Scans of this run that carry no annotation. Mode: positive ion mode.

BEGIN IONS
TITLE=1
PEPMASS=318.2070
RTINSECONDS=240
73.0309 47
74.0342 4
80.0571 16
87.0472 13
89.0626 100
102.0703 11
124.0826 10
133.0905 42
150.0962 16
177.1185 11
180.1073 7
195.0947 7
246.1447 10
257.1729 9
END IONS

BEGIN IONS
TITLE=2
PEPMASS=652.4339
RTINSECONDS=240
87.0467 7
89.0626 56
103.0422 7
131.0743 7
133.0902 100
134.0937 6
175.1028 6
177.1180 45
178.1211 4
221.1452 9
635.4067 19
636.4100 6
652.4332 9
END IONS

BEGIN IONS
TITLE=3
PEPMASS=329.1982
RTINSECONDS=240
87.0465 11
89.0626 97
133.0904 61
175.0610 8
177.1183 31
193.0728 14
217.1019 7
219.0889 10
236.0943 7
265.0940 100
266.0963 19
283.1051 18
312.0910 8
313.0895 8
END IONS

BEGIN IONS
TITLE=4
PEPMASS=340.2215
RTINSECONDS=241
73.0309 44
80.0574 11
87.0468 11
89.0628 100
90.0660 4
102.0712 14
124.0847 6
133.0905 44
177.1186 8
END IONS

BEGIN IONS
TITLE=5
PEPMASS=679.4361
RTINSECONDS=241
87.0470 8
89.0628 59
131.0750 7
133.0906 100
134.0939 7
175.1028 6
177.1185 38
221.1465 6
END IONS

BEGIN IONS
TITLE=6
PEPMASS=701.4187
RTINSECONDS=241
133.0906 1
359.1960 3
359.6980 1
701.4196 100
END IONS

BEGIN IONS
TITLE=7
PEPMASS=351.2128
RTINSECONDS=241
73.0309 6
87.0469 6
89.0628 100
90.0657 5
102.0709 5
131.0725 6
133.0904 68
134.0943 5
144.0806 7
175.0614 5
177.1184 32
193.0719 7
221.1460 6
331.1846 5
END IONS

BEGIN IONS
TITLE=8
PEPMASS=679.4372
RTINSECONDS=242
87.0473 11
89.0630 70
131.0750 8
133.0908 100
134.0945 7
175.1033 6
177.1190 34
221.1471 5
END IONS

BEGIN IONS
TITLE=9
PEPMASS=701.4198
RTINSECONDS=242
359.1970 1
701.4207 100
END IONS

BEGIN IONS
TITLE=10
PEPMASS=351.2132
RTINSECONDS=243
73.0308 5
87.0469 6
89.0629 100
90.0663 4
102.0709 5
131.0742 6
133.0908 75
144.0812 7
177.1185 35
193.0726 5
217.1119 5
221.1474 6
331.1859 5
347.1823 5
END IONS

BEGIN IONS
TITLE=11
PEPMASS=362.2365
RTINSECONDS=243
73.0312 37
80.0576 13
87.0473 12
89.0631 100
90.0668 4
102.0714 17
124.0852 12
133.0911 61
177.1190 15
END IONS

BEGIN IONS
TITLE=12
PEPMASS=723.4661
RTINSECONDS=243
87.0474 8
89.0630 50
131.0752 8
133.0910 100
134.0946 8
175.1035 8
177.1190 42
178.1224 4
221.1470 8
END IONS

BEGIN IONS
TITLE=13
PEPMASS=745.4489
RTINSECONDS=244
133.0908 1
381.2113 3
381.7131 1
745.4498 100
END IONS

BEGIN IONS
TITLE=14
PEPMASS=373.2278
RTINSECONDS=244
73.0314 6
87.0477 7
89.0632 100
90.0667 5
102.0713 6
131.0740 6
133.0910 82
144.0817 9
177.1193 39
193.0730 5
221.1473 7
287.1589 4
331.1860 5
END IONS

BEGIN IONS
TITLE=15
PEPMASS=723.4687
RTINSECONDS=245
87.0476 11
89.0633 66
131.0756 8
133.0914 100
134.0949 7
175.1037 5
177.1196 28
END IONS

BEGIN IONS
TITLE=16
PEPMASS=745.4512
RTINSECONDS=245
381.2121 2
381.7137 1
745.4518 100
END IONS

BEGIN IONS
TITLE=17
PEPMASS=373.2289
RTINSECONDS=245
73.0312 7
87.0475 7
89.0633 100
102.0723 5
131.0750 5
133.0913 76
134.0949 4
144.0821 9
177.1195 35
193.0744 5
221.1471 5
END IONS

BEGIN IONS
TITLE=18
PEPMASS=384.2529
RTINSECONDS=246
73.0315 35
80.0579 13
87.0478 11
89.0635 100
90.0668 4
102.0718 20
124.0861 13
133.0918 64
177.1201 14
END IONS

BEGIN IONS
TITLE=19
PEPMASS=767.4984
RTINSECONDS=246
87.0479 8
89.0635 49
131.0758 9
133.0917 100
134.0952 8
175.1042 8
177.1200 42
221.1483 8
767.4979 4
END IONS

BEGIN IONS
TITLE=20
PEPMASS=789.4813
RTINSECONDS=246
133.0915 1
403.2271 4
403.7290 2
404.2298 1
789.4822 100
END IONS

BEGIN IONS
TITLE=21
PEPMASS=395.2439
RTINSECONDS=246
73.0316 7
87.0479 9
89.0635 100
102.0717 7
124.0858 5
131.0752 7
133.0918 98
134.0951 6
144.0825 12
177.1202 46
193.0733 5
221.1479 9
375.2163 6
391.2121 5
END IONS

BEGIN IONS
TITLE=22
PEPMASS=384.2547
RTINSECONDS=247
73.0318 39
80.0582 13
87.0481 12
89.0638 100
90.0674 5
102.0722 18
124.0863 9
133.0920 49
177.1205 10
END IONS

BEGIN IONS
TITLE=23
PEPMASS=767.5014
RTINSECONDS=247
87.0481 10
89.0638 56
131.0764 9
133.0921 100
134.0958 7
175.1049 8
177.1205 38
221.1493 6
END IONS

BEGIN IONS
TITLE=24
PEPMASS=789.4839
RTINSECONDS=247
133.0921 1
403.2282 3
403.7307 1
789.4845 100
END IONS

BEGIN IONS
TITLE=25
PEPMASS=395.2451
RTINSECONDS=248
73.0318 7
87.0482 8
89.0638 100
90.0675 4
102.0727 7
131.0764 4
133.0922 81
134.0956 5
144.0827 10
177.1206 37
221.1490 8
331.1902 5
375.2178 5
391.2122 4
END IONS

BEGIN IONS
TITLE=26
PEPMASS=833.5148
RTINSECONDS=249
89.0642 1
133.0923 1
425.2437 5
425.7452 2
426.2473 1
833.5153 100
END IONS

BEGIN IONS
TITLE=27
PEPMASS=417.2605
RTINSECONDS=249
73.0322 7
80.0586 4
87.0485 8
89.0640 96
102.0725 9
124.0867 6
131.0761 6
133.0924 100
134.0957 7
144.0835 14
177.1212 52
221.1495 10
287.1613 5
331.1908 6
END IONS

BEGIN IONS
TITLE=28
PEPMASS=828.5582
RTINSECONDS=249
87.0485 8
89.0641 41
131.0767 9
133.0925 100
134.0960 8
175.1049 10
177.1210 51
221.1497 13
265.1784 7
425.2440 55
425.7454 21
811.5316 27
812.5348 12
828.5587 39
END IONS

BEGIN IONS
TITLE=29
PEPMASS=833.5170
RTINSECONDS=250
133.0927 1
425.2453 2
425.7466 1
833.5168 100
END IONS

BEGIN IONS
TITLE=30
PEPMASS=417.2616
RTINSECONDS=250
73.0320 9
80.0587 5
87.0484 8
89.0642 100
90.0683 5
102.0728 7
124.0868 5
131.0765 6
133.0927 84
134.0965 5
144.0842 11
177.1213 40
199.1044 4
221.1494 7
END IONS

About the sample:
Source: Homo sapiens
Acquired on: maXis
Preparation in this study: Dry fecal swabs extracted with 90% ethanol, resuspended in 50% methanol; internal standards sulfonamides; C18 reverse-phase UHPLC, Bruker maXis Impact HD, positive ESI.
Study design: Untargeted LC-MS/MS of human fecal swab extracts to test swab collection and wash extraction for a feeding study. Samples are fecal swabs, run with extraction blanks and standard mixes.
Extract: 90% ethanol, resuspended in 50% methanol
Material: feces (swab extract)
Method: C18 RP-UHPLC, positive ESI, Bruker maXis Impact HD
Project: feeding study
Accession: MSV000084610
